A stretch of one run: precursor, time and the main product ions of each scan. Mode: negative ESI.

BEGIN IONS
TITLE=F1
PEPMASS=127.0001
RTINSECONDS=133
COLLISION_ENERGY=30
91.812 100
END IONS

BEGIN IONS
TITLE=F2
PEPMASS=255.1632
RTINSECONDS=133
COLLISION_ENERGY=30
255.168 1
255.233 100
255.317 1
END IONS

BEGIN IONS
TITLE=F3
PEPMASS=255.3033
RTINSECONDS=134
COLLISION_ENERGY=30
255.168 1
255.233 100
255.283 1
255.295 1
END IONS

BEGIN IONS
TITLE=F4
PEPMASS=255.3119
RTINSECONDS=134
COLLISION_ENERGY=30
255.169 1
255.233 100
255.283 1
255.296 1
255.315 1
END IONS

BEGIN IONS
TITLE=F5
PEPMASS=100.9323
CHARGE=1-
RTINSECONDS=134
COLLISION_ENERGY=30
99.925 71
100.932 100
100.967 3
END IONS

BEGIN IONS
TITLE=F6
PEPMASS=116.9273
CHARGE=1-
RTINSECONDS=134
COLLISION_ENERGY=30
90.008 1
99.925 21
116.927 100
END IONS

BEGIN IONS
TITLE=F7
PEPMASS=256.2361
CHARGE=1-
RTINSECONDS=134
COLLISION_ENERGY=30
256.170 1
256.236 100
256.286 1
END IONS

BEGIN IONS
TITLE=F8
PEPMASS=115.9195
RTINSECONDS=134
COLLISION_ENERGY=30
77.028 7
89.013 39
89.019 8
99.924 11
115.920 100
END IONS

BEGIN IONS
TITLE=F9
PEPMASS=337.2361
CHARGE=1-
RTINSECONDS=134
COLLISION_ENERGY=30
255.233 100
255.297 1
337.236 22
END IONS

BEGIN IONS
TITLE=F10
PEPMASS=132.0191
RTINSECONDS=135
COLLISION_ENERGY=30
71.039 20
77.013 43
91.029 100
END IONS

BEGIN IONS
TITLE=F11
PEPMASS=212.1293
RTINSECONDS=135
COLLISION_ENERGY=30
92.049 27
136.043 19
141.000 30
146.096 37
148.112 100
156.012 20
END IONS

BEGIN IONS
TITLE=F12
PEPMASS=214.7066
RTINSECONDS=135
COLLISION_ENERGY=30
92.049 11
142.996 19
147.099 49
149.116 100
182.858 17
END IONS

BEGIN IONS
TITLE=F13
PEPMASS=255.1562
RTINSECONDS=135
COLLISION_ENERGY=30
255.168 1
255.233 100
255.317 1
END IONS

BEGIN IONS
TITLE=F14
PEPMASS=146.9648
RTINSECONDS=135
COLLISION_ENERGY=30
83.390 97
85.734 97
104.680 100
END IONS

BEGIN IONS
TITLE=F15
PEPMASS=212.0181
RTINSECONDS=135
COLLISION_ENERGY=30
92.049 28
134.027 6
136.042 19
141.000 28
146.096 44
148.112 100
156.011 20
END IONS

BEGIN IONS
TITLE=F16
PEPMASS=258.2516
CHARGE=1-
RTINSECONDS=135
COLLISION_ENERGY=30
217.980 1
258.252 100
END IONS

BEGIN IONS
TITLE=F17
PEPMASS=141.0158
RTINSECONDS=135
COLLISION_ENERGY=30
77.004 20
114.009 26
141.019 100
END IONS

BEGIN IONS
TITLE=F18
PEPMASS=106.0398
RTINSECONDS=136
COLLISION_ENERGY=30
75.120 3
85.648 3
90.008 3
106.040 100
END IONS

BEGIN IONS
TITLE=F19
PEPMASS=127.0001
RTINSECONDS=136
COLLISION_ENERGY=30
126.904 100
END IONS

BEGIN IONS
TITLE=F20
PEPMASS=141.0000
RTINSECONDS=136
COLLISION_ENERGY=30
72.064 76
77.040 100
127.854 83
END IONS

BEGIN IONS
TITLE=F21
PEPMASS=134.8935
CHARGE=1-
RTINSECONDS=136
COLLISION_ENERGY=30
134.864 3
134.894 100
END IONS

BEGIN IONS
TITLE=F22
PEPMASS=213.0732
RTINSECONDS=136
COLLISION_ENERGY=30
92.049 14
93.053 18
136.043 14
137.046 8
141.000 16
142.004 20
147.100 44
148.112 8
149.116 100
156.012 9
157.015 13
END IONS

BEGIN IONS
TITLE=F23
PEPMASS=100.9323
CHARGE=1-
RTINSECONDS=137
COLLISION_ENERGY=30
99.925 73
100.932 100
100.966 2
END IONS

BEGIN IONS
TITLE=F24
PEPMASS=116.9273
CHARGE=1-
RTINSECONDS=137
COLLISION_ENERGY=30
90.009 1
99.925 22
116.927 100
END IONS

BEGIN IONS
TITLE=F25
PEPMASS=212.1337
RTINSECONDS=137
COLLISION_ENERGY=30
92.049 29
134.027 7
136.043 24
141.001 29
146.097 46
148.112 100
156.012 19
END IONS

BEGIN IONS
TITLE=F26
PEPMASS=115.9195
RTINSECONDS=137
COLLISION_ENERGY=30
71.387 13
89.013 74
102.809 13
115.920 100
END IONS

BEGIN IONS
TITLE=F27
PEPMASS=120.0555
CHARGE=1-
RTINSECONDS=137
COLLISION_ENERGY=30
88.866 6
120.056 100
END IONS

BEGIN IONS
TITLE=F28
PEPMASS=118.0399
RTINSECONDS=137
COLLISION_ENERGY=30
73.011 8
91.029 55
100.925 49
118.040 100
END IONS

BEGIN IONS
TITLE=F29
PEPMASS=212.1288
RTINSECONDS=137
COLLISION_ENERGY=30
92.049 31
134.027 5
136.043 20
141.000 28
146.096 43
148.112 100
156.011 19
END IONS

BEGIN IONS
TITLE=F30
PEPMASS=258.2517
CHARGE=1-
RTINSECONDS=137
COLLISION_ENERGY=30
258.252 100
END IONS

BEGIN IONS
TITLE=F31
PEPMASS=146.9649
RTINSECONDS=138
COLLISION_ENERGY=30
74.203 82
87.216 80
126.415 100
END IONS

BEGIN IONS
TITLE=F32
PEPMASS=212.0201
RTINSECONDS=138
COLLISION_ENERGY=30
92.049 28
134.027 6
136.043 18
141.000 29
146.096 46
148.112 100
156.011 18
END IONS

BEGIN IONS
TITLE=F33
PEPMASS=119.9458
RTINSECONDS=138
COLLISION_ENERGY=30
80.670 100
95.811 89
96.485 81
END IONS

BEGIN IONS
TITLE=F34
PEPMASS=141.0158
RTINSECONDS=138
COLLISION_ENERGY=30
126.241 100
END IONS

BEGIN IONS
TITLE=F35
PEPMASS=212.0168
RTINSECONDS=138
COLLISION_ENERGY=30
92.049 30
134.027 5
136.043 24
141.000 35
146.097 48
148.112 100
156.012 20
END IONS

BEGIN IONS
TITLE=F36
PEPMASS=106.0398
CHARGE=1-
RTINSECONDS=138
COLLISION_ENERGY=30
79.403 3
84.783 3
94.690 3
103.892 3
106.040 100
END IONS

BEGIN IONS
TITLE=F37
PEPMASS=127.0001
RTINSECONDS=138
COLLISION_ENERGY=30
88.296 86
91.326 100
END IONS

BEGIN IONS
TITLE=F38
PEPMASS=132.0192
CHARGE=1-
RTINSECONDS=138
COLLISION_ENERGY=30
77.013 46
91.029 100
120.926 25
END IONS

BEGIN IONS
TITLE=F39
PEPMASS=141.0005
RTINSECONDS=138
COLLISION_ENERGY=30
112.879 50
114.009 100
119.107 53
END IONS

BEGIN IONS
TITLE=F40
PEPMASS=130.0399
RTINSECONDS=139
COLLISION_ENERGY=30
71.041 11
89.013 27
103.717 11
122.372 13
130.040 100
END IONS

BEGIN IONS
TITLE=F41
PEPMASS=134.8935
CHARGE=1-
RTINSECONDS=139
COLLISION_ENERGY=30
74.508 1
94.090 1
134.894 100
END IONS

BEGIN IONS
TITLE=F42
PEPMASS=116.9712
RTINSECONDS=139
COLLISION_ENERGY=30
90.008 12
99.925 100
END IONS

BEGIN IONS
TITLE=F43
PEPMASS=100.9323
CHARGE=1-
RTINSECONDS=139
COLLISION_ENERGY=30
76.431 1
96.665 1
100.932 100
END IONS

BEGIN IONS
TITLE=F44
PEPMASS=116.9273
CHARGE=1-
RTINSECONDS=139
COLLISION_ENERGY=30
90.008 2
99.925 22
116.927 100
END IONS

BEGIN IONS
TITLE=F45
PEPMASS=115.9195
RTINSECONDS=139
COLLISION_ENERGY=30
89.013 100
99.925 23
115.920 87
END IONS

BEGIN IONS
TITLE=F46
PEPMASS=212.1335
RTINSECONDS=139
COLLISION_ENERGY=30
92.049 30
134.027 6
136.043 26
141.000 30
146.096 44
148.112 100
156.012 26
END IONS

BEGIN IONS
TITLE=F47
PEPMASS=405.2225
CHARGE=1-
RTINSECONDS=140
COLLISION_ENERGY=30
80.885 1
102.913 1
132.981 1
135.138 1
216.215 4
240.965 2
258.131 1
390.199 12
405.223 100
END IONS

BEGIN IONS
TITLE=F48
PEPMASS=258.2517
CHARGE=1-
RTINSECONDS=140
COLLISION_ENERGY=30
217.593 3
253.083 1
258.252 100
END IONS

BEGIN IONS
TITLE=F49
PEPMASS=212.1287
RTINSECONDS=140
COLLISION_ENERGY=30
92.049 30
134.027 5
136.042 21
141.000 27
146.096 43
148.112 100
156.012 22
END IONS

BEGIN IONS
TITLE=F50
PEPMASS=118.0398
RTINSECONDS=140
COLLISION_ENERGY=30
71.969 10
91.029 39
100.924 41
118.040 100
END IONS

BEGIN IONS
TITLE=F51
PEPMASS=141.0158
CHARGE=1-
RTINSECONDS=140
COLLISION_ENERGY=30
73.623 21
74.197 22
92.475 21
100.552 25
141.020 100
END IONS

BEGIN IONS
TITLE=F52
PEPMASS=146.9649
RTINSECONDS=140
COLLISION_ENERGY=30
80.392 87
83.065 100
92.850 84
96.296 90
102.770 94
118.960 93
138.932 96
END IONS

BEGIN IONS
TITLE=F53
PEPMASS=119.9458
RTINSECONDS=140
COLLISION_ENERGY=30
86.313 100
END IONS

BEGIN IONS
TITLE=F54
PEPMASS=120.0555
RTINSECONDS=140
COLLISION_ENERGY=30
88.785 5
120.055 100
END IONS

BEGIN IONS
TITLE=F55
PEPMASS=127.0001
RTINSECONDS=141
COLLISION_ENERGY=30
80.323 98
93.098 100
101.033 91
END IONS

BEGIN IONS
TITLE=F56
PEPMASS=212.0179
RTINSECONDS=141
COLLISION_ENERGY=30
92.049 29
134.027 6
136.043 22
141.000 31
146.096 47
148.112 100
156.011 22
END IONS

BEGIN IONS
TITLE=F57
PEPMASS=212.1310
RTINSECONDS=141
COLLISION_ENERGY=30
92.049 24
136.043 21
141.001 31
146.096 45
148.112 100
156.011 20
END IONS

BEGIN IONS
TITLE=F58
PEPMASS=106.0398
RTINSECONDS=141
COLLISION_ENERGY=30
77.346 3
83.007 3
106.040 100
END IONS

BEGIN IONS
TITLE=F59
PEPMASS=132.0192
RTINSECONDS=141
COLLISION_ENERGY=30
71.517 18
77.013 100
86.017 20
89.429 21
101.721 21
END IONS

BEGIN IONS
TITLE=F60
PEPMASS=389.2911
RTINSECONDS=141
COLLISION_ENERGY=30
104.939 27
120.910 26
217.998 100
248.117 26
249.180 26
END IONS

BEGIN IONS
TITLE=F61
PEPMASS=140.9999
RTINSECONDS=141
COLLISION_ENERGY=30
90.018 65
114.008 100
END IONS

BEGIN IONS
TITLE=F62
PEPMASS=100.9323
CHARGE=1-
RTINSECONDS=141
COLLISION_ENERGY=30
99.925 73
100.932 100
END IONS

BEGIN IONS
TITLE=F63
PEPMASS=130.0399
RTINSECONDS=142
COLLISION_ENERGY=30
89.013 39
127.685 10
130.040 100
END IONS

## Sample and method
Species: Homo sapiens
MS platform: Thermo Q Exactive HF hybrid Orbitrap
Study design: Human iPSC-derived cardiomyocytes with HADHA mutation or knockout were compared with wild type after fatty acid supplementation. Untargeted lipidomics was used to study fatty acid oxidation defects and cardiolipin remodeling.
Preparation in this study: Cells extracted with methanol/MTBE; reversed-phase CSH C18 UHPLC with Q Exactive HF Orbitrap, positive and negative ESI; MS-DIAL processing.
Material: iPSC-derived cardiomyocytes
Time: 6 days
Method: reversed phase C18, negative mode
Genotype: HADHA knockout
Treatment: fatty acid supplementation
Mass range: lowmz
Data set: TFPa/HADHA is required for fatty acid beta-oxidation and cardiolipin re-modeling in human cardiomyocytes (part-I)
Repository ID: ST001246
